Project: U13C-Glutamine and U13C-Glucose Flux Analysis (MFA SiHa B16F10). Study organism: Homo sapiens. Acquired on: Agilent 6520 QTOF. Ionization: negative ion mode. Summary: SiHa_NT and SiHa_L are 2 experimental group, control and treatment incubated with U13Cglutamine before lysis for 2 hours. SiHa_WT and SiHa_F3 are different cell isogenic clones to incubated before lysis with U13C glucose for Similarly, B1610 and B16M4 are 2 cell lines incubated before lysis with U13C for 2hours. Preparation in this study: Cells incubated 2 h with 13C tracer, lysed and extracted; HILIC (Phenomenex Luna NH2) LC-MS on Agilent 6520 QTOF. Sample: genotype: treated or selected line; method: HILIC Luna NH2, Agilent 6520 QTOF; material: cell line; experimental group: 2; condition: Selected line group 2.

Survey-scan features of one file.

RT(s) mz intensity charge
402 387.162 9.9e2 -
402 431.107 9.9e2 -
403 156.945 2.0e3 -
403 185.077 1.8e3 -
403 367.243 1.4e3 -
404 768.551 1.3e3 -
405 155.946 2.3e3 -
405 174.055 2.2e3 -
407 253.021 1.6e3 -
407 261.056 1.3e3 -
407 829.616 1.2e3 -
408 165.056 2.3e3 -
408 580.504 1.4e3 -
408 335.138 1.3e3 -
408 291.101 1.2e3 -
408 599.504 1.1e3 -
408 209.069 1.1e3 -
408 283.027 1.1e3 -
409 582.511 1.5e3 -
409 259.111 1.3e3 -
410 824.596 2.3e3 -
410 174.057 2.1e3 -
410 249.035 1.8e3 -
410 827.612 1.5e3 -
411 173.097 1.7e3 -
412 576.492 1.6e3 -
412 828.611 1.3e3 -
412 116.962 1.1e3 -
412 293.891 1.0e3 -
413 334.138 1.1e3 -
414 331.266 1.8e3 -
414 825.603 1.8e3 -
414 578.499 1.8e3 1
414 197.019 1.4e3 -
415 348.151 1.4e3 -
415 719.533 1.3e3 -
416 466.168 1.3e3 -
417 174.955 2.8e3 -
417 292.072 1.4e3 -
419 235.180 2.2e3 -
419 286.099 1.5e3 -
419 272.100 1.5e3 -
421 1041.041 1.8e3 -
421 249.031 1.5e3 -
421 310.900 1.4e3 -
421 115.074 1.4e3 -
421 769.546 1.3e3 -
422 832.515 2.7e3 1
422 131.071 1.7e3 -
422 334.141 1.1e3 -
423 221.054 1.5e3 -
423 165.053 1.2e3 -
424 438.172 1.8e3 -
424 272.102 1.4e3 -
425 171.102 2.6e3 -
425 321.108 1.4e3 -
425 199.168 1.1e3 -
426 171.101 2.6e3 -
426 203.079 1.2e3 -
426 848.612 1.1e3 -
427 744.550 1.5e3 -
427 537.506 1.5e3 -
427 575.484 1.4e3 -
428 479.175 1.6e3 -
428 534.224 1.1e3 -
428 197.021 1.1e3 -
429 275.106 1.9e3 -
429 173.092 1.6e3 -
429 466.176 1.5e3 -
429 239.074 1.3e3 -
430 317.122 2.2e3 -
430 171.133 1.6e3 -
430 745.550 1.4e3 -
430 389.306 1.3e3 -
430 194.939 1.1e3 -
431 536.503 3.1e3 -
431 808.513 2.6e3 1
431 440.179 2.4e3 -
431 718.529 1.0e3 -
432 596.525 2.7e3 1
432 359.117 1.3e3 -
432 291.100 1.3e3 -
432 221.051 1.2e3 -
432 352.856 1.1e3 -
432 276.051 1.0e3 -
434 171.136 1.4e3 -
435 285.046 1.9e3 -
435 389.307 1.4e3 -
435 334.142 1.1e3 -
436 93.034 2.0e3 -
436 366.150 1.6e3 -
436 968.000 1.5e3 -
437 185.080 1.3e3 -
437 218.022 1.1e3 -
438 317.119 1.7e3 -
438 280.028 1.3e3 -
439 360.127 1.6e3 -
440 189.112 1.3e3 -
440 849.600 1.2e3 -
440 209.067 1.1e3 -
